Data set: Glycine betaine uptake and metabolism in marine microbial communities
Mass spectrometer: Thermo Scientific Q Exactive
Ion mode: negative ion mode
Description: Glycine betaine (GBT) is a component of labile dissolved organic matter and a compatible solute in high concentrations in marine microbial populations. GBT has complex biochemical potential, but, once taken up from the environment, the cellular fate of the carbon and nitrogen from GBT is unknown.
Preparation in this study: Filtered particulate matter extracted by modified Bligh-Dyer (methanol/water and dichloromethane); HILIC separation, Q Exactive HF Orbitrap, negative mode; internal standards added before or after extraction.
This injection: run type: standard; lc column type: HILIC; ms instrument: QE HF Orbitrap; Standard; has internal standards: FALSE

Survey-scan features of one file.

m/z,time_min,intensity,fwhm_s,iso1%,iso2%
175.0619,16.83,5.9e5,6,-,-
124.0506,16.83,5.7e5,7,-,-
133.0510,16.83,5.7e5,7,-,-
123.0554,16.83,5.5e5,8,-,-
76.9868,16.83,5.1e5,5,-,-
108.0192,16.83,5.0e5,8,-,-
177.0775,16.83,4.5e5,8,-,-
65.9972,16.83,4.3e5,9,-,-
99.0188,16.83,4.3e5,7,-,-
93.0082,16.83,4.3e5,10,-,-
97.0396,16.83,4.3e5,6,-,-
189.0777,16.83,4.3e5,7,-,-
149.0459,16.83,4.1e5,6,-,-
111.0189,16.83,3.8e5,6,-,-
160.0508,16.83,3.4e5,6,-,-
138.0663,16.83,3.4e5,6,-,-
121.0396,16.83,3.3e5,27,-,-
147.0667,16.83,3.2e5,7,-,-
69.0082,16.83,3.1e5,8,-,-
116.0243,16.83,2.9e5,21,-,-
137.0347,16.83,2.8e5,10,-,-
166.0615,16.83,2.7e5,5,-,-
202.0730,16.83,2.7e5,6,-,-
61.0271,16.83,2.6e5,36,-,-
152.0457,16.83,2.5e5,6,-,-
172.0622,16.83,2.3e5,7,-,-
187.0620,16.83,2.3e5,8,-,-
135.0554,16.83,2.2e5,7,-,-
164.0458,16.83,2.2e5,5,-,-
117.0187,16.83,2.2e5,20,-,-
140.0457,16.83,1.9e5,8,-,-
96.0080,16.83,1.8e5,21,-,-
84.0191,16.83,1.8e5,8,-,-
184.0623,16.83,1.7e5,8,-,-
200.0936,16.83,1.7e5,5,-,-
158.0465,16.83,1.6e5,7,-,-
135.0303,16.83,1.5e5,5,-,-
146.0351,16.83,1.5e5,8,-,-
100.0029,16.83,1.5e5,11,-,-
128.0343,16.83,1.4e5,15,-,-
94.0286,16.83,1.3e5,7,-,-
190.9744,16.83,1.2e5,10,-,-
72.9919,16.83,1.1e5,8,-,-
133.9841,16.84,1.3e5,13,-,-
60.8695,16.86,6.8e5,10,-,-
125.0345,16.86,3.8e5,9,-,-
114.0186,16.86,2.8e5,10,-,-
146.0715,16.86,2.3e5,8,-,-
151.0504,16.86,1.4e5,8,-,-
100.0393,16.86,1.4e5,39,-,-
60.9746,16.86,1.3e5,12,-,-
63.9995,16.92,1.4e5,8,-,-
272.9246,16.92,8.9e4,9,-,-
141.0005,16.94,8.4e4,10,-,-
85.0283,17.00,1.2e5,19,-,-
105.9348,17.00,1.0e5,5,-,-
206.9520,17.00,9.5e4,7,-,-
60.9800,17.02,2.6e5,21,-,-
227.8516,17.02,2.0e5,10,-,-
134.9809,17.03,1.2e5,18,-,-
164.0820,17.03,9.0e4,6,-,-
131.0353,17.05,5.5e5,6,-,-
130.0400,17.05,4.5e5,6,-,-
171.0669,17.05,3.8e5,9,-,-
90.0086,17.05,3.7e5,7,-,-
93.0082,17.05,2.2e5,6,-,-
116.0244,17.05,1.8e5,9,-,-
138.0186,17.05,1.5e5,19,-,-
119.0240,17.05,1.5e5,6,-,-
80.0105,17.05,1.5e5,22,-,-
166.0536,17.05,1.4e5,11,-,-
228.0889,17.05,1.3e5,7,-,-
173.0825,17.06,1.5e5,7,-,-
72.0079,17.06,1.2e5,5,-,-
91.0290,17.08,8.7e5,6,-,-
145.0511,17.08,8.5e5,7,-,-
82.0286,17.08,7.3e5,5,-,-
136.0507,17.08,7.2e5,5,-,-
92.0242,17.08,5.8e5,6,-,-
148.0507,17.08,5.2e5,6,-,-
81.0446,17.08,5.2e5,7,-,-
163.0617,17.08,5.0e5,7,-,-
66.0086,17.08,4.4e5,6,-,-
110.0348,17.08,4.4e5,4,-,-
105.0447,17.08,4.2e5,9,-,-
150.0664,17.08,4.1e5,7,-,-
123.0553,17.08,4.1e5,7,-,-
107.0240,17.08,3.8e5,5,-,-
124.0506,17.08,3.7e5,5,-,-
111.0553,17.08,3.5e5,5,-,-
95.0239,17.08,3.4e5,6,-,-
159.0668,17.08,3.3e5,8,-,-
138.0662,17.08,3.1e5,5,-,-
65.9972,17.08,2.9e5,5,-,-
108.0192,17.08,2.8e5,9,-,-
125.0346,17.08,2.3e5,4,-,-
121.0396,17.08,2.2e5,5,-,-
111.0189,17.08,2.2e5,7,-,-
97.0396,17.08,2.1e5,10,-,-
67.0290,17.08,1.9e5,9,-,-
161.0460,17.08,1.8e5,7,-,-
133.0398,17.08,1.5e5,7,-,-
171.1383,17.08,9.1e4,16,-,-
118.0400,17.10,5.0e5,10,-,-
190.0731,17.10,1.7e5,8,-,-
113.0345,17.10,1.6e5,8,-,-
135.0554,17.10,1.3e5,8,-,-
206.9522,17.10,1.3e5,6,-,-
60.8695,17.13,6.6e5,12,-,-
61.9981,17.13,1.9e5,12,-,-
213.0728,17.13,1.6e5,7,-,-
60.9566,17.19,3.4e5,13,-,-
256.9112,17.19,1.4e5,18,-,-
133.9841,17.19,1.1e5,6,-,-
114.9351,17.21,1.6e5,116,-,-
61.0270,17.22,3.1e5,28,-,-
61.0358,17.22,2.9e5,67,-,-
227.8509,17.24,2.2e5,58,-,-
205.1594,17.24,1.6e5,46,-,-
257.9214,17.24,1.1e5,12,-,-
145.0510,17.25,8.9e5,4,-,-
92.0242,17.25,8.2e5,4,-,-
163.0617,17.25,7.3e5,4,-,-
66.0085,17.25,7.0e5,5,-,-
148.0507,17.25,5.8e5,4,-,-
131.0353,17.25,4.9e5,7,-,-
82.0398,17.25,4.8e5,5,-,-
95.0239,17.25,4.6e5,8,-,-
159.0667,17.25,3.9e5,5,-,-
110.0348,17.25,3.9e5,4,-,-
99.0188,17.25,3.8e5,8,-,-
124.0506,17.25,3.5e5,6,-,-
175.0618,17.25,3.3e5,8,-,-
161.0460,17.25,2.6e5,7,-,-
137.0347,17.25,2.1e5,21,-,-
96.0556,17.25,1.4e5,12,-,-
280.9057,17.29,1.2e5,34,-,-
272.9244,17.33,1.2e5,12,-,-
63.9995,17.35,1.2e5,7,-,-
72.0079,17.36,1.6e5,14,-,-
265.9103,17.36,1.0e5,6,-,-
138.0187,17.38,1.4e5,22,-,-
61.0012,17.40,8.4e5,4,-,-
134.0350,17.40,6.6e5,10,-,-
90.0086,17.40,5.0e5,8,-,-
108.0192,17.40,4.1e5,5,-,-
173.0462,17.40,2.9e5,7,-,-
65.9972,17.40,2.7e5,4,-,-
116.0243,17.40,2.5e5,21,-,-
146.0350,17.40,2.5e5,10,-,-
227.8477,17.40,1.9e5,17,-,-
117.0184,17.40,1.8e5,19,-,-
89.0133,17.40,1.7e5,7,-,-
164.0458,17.40,1.5e5,8,-,-
214.0806,17.41,1.9e5,42,-,-
304.9205,17.41,1.5e5,8,-,-
76.9688,17.43,1.4e5,30,-,-
61.0270,17.44,2.7e5,21,-,-
225.0892,17.44,1.8e5,14,-,-
174.0666,17.44,1.7e5,22,-,-
139.0503,17.44,9.5e4,12,-,-
60.9795,17.49,2.6e5,6,-,-
61.0090,17.49,1.8e5,15,-,-
133.9841,17.49,1.8e5,24,-,-
188.0570,17.49,1.0e5,11,-,-
60.8695,17.51,6.8e5,17,-,-
94.9919,17.51,1.2e5,42,-,-
120.0556,17.52,7.4e5,13,-,-
149.0459,17.52,2.6e5,21,-,-
216.0888,17.52,2.5e5,11,-,-
228.0888,17.52,1.8e5,20,-,-
123.0189,17.52,1.5e5,20,-,-
150.0300,17.52,1.5e5,15,-,-
206.9521,17.52,1.2e5,13,-,-
171.1383,17.52,9.9e4,27,-,-
280.9057,17.54,1.4e5,110,-,-
115.0390,17.55,2.5e5,14,-,-
65.9972,17.55,2.5e5,8,-,-
67.0290,17.55,2.0e5,9,-,-
96.0080,17.55,1.9e5,8,-,-
166.0614,17.55,1.5e5,19,-,-
160.0620,17.55,1.2e5,8,-,-
222.9147,17.55,1.0e5,11,-,-
127.0502,17.55,8.7e4,6,-,-
159.0668,17.57,4.4e5,11,-,-
175.0619,17.57,3.9e5,15,-,-
186.0780,17.57,3.3e5,22,-,-
61.0030,17.57,3.1e5,21,-,-
173.0825,17.57,2.3e5,21,-,-
210.0782,17.57,1.7e5,25,-,-
185.0826,17.57,1.2e5,10,-,-
187.0619,17.58,2.2e5,28,-,-
272.9245,17.60,1.2e5,8,-,-
134.9809,17.62,1.4e5,26,-,-
118.0400,17.63,8.3e5,6,-,-
131.0353,17.63,7.8e5,16,-,-
171.0669,17.63,6.8e5,10,-,-
105.0447,17.63,6.7e5,14,-,-
122.0349,17.63,6.7e5,21,-,-
130.0400,17.63,6.6e5,13,-,-
121.0509,17.63,6.4e5,17,-,-
157.0511,17.63,5.3e5,21,-,-
133.0510,17.63,4.9e5,12,-,-
189.0776,17.63,4.1e5,9,-,-
160.0508,17.63,3.5e5,10,-,-
93.0082,17.63,3.4e5,19,-,-
146.0715,17.63,3.0e5,7,-,-
119.0240,17.63,3.0e5,10,-,-
172.0622,17.63,3.0e5,21,-,-
202.0730,17.63,2.8e5,8,-,-
89.0133,17.63,2.6e5,8,-,-
190.0729,17.63,2.5e5,20,-,-
184.0622,17.63,1.7e5,17,-,-
183.0669,17.63,1.6e5,18,-,-
193.0726,17.63,1.6e5,10,-,-
196.0624,17.63,1.4e5,8,-,-
178.0616,17.63,1.4e5,8,-,-
140.0456,17.63,1.3e5,8,-,-
120.0192,17.63,1.2e5,11,-,-
144.0558,17.65,2.8e5,16,-,-
72.0079,17.65,1.4e5,30,-,-
117.0187,17.68,1.3e5,16,-,-
60.8695,17.69,5.2e5,4,-,-
95.9790,17.73,1.0e5,4,-,-
163.0617,17.74,5.2e5,4,-,-
108.0191,17.74,3.8e5,3,-,-
61.0047,17.74,2.4e5,28,-,-
125.0346,17.74,2.1e5,10,-,-
94.0286,17.74,1.0e5,8,-,-
123.9009,17.74,1.0e5,10,-,-
110.0430,17.74,8.5e4,5,-,-
61.0269,17.77,2.7e5,24,-,-
80.0105,17.77,1.2e5,12,-,-
60.9572,17.79,2.2e5,19,-,-
134.0713,17.80,1.0e5,8,-,-
132.9833,17.82,3.7e5,145,-,-
60.9566,17.82,2.8e5,15,-,-
222.9147,17.82,1.3e5,5,-,-
265.9103,17.84,1.3e5,23,-,-
61.0104,17.85,1.8e5,8,-,-
227.8464,17.85,1.8e5,8,-,-
60.9734,17.85,1.5e5,31,-,-
256.9466,17.85,1.3e5,40,-,-
156.0559,17.87,9.6e4,9,-,-
76.9688,17.88,1.4e5,8,-,-
129.0911,17.88,1.2e5,9,-,-
148.0507,17.90,8.9e5,4,-,-
66.0085,17.90,8.7e5,9,-,-
163.0617,17.90,7.8e5,7,-,-
134.0349,17.90,7.8e5,4,-,-
122.0349,17.90,7.7e5,9,-,-
131.0353,17.90,6.9e5,9,-,-
95.0239,17.90,5.8e5,4,-,-
65.9972,17.90,5.3e5,6,-,-
108.0193,17.90,5.2e5,7,-,-
107.0240,17.90,5.0e5,9,-,-
110.0348,17.90,4.7e5,4,-,-
124.0506,17.90,4.6e5,9,-,-
189.0777,17.90,4.0e5,8,-,-
186.0780,17.90,3.9e5,7,-,-
161.0461,17.90,3.1e5,9,-,-
111.0189,17.90,3.1e5,6,-,-
166.0616,17.90,2.9e5,9,-,-
146.0351,17.90,2.3e5,3,-,-
113.0345,17.90,2.3e5,9,-,-
152.0457,17.90,2.0e5,9,-,-
138.0298,17.90,1.6e5,13,-,-
120.0192,17.90,1.3e5,11,-,-
100.0029,17.90,1.2e5,14,-,-
272.9246,17.90,1.2e5,9,-,-
101.0345,17.90,1.1e5,9,-,-
101.0233,17.90,9.8e4,5,-,-
61.0173,17.95,6.0e5,11,-,-
60.8695,17.96,5.8e5,4,-,-
157.0114,17.96,1.2e5,12,-,-
171.1383,17.96,1.1e5,11,-,-
248.9224,17.99,1.3e5,8,-,-
61.0271,18.02,2.4e5,18,-,-
227.8466,18.02,2.0e5,9,-,-
134.9809,18.02,1.1e5,8,-,-
123.9010,18.04,1.6e5,34,-,-
304.9205,18.04,1.2e5,11,-,-
60.9831,18.06,8.3e5,7,-,-
141.0005,18.06,1.3e5,27,-,-
133.0510,18.07,4.2e5,5,-,-
119.0240,18.07,2.0e5,20,-,-
96.0556,18.07,1.9e5,5,-,-
117.0186,18.10,1.3e5,22,-,-
61.0098,18.10,1.3e5,14,-,-
61.0269,18.13,2.7e5,10,-,-
232.9238,18.13,1.3e5,7,-,-
134.0351,18.15,8.8e5,4,-,-
82.0286,18.15,8.8e5,5,-,-
131.0353,18.15,7.7e5,5,-,-
121.0509,18.15,7.3e5,4,-,-
110.0348,18.15,6.9e5,5,-,-
82.0399,18.15,6.9e5,4,-,-
107.0240,18.15,6.6e5,4,-,-
95.0239,18.15,6.5e5,4,-,-
120.0557,18.15,6.4e5,5,-,-
86.0236,18.15,6.2e5,4,-,-
150.0665,18.15,5.9e5,4,-,-
159.0668,18.15,5.9e5,8,-,-
175.0619,18.15,5.9e5,4,-,-
157.0512,18.15,4.9e5,9,-,-
133.0509,18.15,4.9e5,8,-,-
121.0397,18.15,4.7e5,6,-,-
177.0774,18.15,3.9e5,9,-,-
138.0663,18.15,3.5e5,8,-,-
133.0397,18.15,2.1e5,8,-,-
138.0187,18.15,1.2e5,25,-,-
92.0242,18.21,8.3e5,4,-,-
134.0350,18.21,8.2e5,4,-,-
122.0349,18.21,8.1e5,4,-,-
82.0286,18.21,8.0e5,4,-,-
163.0617,18.21,7.4e5,4,-,-
107.0240,18.21,6.8e5,7,-,-
105.0447,18.21,6.4e5,9,-,-
171.0669,18.21,6.1e5,5,-,-
175.0619,18.21,5.4e5,10,-,-
124.0506,18.21,4.9e5,4,-,-
123.0553,18.21,4.8e5,4,-,-
125.0346,18.21,4.4e5,13,-,-
97.0396,18.21,4.3e5,10,-,-
110.0348,18.21,4.3e5,4,-,-
99.0188,18.21,4.3e5,6,-,-
111.0552,18.21,4.0e5,11,-,-
137.0347,18.21,3.4e5,13,-,-
100.0393,18.21,1.4e5,37,-,-
76.9688,18.26,1.4e5,22,-,-
89.0232,18.26,1.2e5,8,-,-
165.0186,18.28,1.8e5,46,-,-
131.0353,18.29,6.6e5,5,-,-
130.0400,18.29,5.3e5,5,-,-
118.0399,18.29,5.1e5,4,-,-
90.0085,18.29,4.0e5,4,-,-
147.0667,18.29,3.5e5,5,-,-
72.0079,18.31,1.7e5,21,-,-
205.1593,18.31,1.6e5,66,-,-
105.9347,18.31,1.3e5,16,-,-
257.9215,18.31,9.6e4,8,-,-
60.8695,18.34,6.1e5,16,-,-
129.0911,18.34,1.4e5,8,-,-
188.9538,18.34,1.4e5,26,-,-
166.0535,18.34,1.2e5,6,-,-
101.0345,18.36,1.1e5,8,-,-
108.0192,18.39,3.4e5,13,-,-
61.0271,18.39,3.1e5,12,-,-
248.9224,18.39,1.4e5,21,-,-
322.9185,18.39,1.1e5,8,-,-
122.0349,18.42,7.0e5,5,-,-
171.0668,18.42,6.9e5,5,-,-
130.0400,18.42,6.5e5,4,-,-
157.0512,18.42,6.0e5,5,-,-
133.0509,18.42,5.7e5,4,-,-
134.0350,18.42,5.1e5,20,-,-
90.0086,18.42,5.1e5,5,-,-
186.0779,18.42,3.9e5,5,-,-
198.0781,18.42,3.2e5,6,-,-
144.0557,18.42,3.0e5,19,-,-
160.0508,18.42,2.8e5,9,-,-
61.0268,18.42,2.7e5,25,-,-
187.0619,18.42,2.4e5,15,-,-
89.0133,18.42,2.3e5,8,-,-
190.0730,18.42,2.3e5,10,-,-
137.0347,18.42,1.8e5,14,-,-
210.0782,18.42,1.7e5,8,-,-
134.9809,18.42,1.6e5,25,-,-
152.0458,18.42,1.5e5,10,-,-
101.0233,18.42,9.1e4,5,-,-
65.9971,18.45,1.7e5,8,-,-
96.9687,18.45,1.3e5,7,-,-
113.0345,18.45,1.2e5,14,-,-
60.9740,18.45,1.1e5,8,-,-
105.9348,18.47,1.1e5,8,-,-
256.9464,18.48,1.1e5,9,-,-
214.0796,18.51,1.1e5,14,-,-
123.0189,18.56,1.0e5,5,-,-
131.0353,18.58,6.4e5,6,-,-
120.0556,18.58,5.7e5,7,-,-
118.0400,18.58,4.7e5,5,-,-
90.0086,18.58,3.5e5,5,-,-
201.0777,18.58,1.8e5,11,-,-
80.0105,18.58,1.2e5,13,-,-
265.9102,18.58,1.0e5,10,-,-
96.0556,18.61,1.8e5,9,-,-
100.0393,18.61,1.5e5,16,-,-
173.0825,18.61,1.3e5,9,-,-
171.1383,18.61,1.1e5,32,-,-
166.0534,18.61,9.2e4,16,-,-
101.0233,18.65,1.3e5,10,-,-
222.9144,18.67,9.3e4,8,-,-
61.0173,18.69,8.9e5,8,-,-
256.9465,18.69,1.3e5,13,-,-
227.8450,18.70,1.8e5,10,-,-
134.0350,18.72,8.5e5,4,-,-
131.0354,18.72,8.2e5,5,-,-
150.0664,18.72,7.7e5,5,-,-
121.0509,18.72,7.7e5,5,-,-
107.0239,18.72,7.5e5,4,-,-
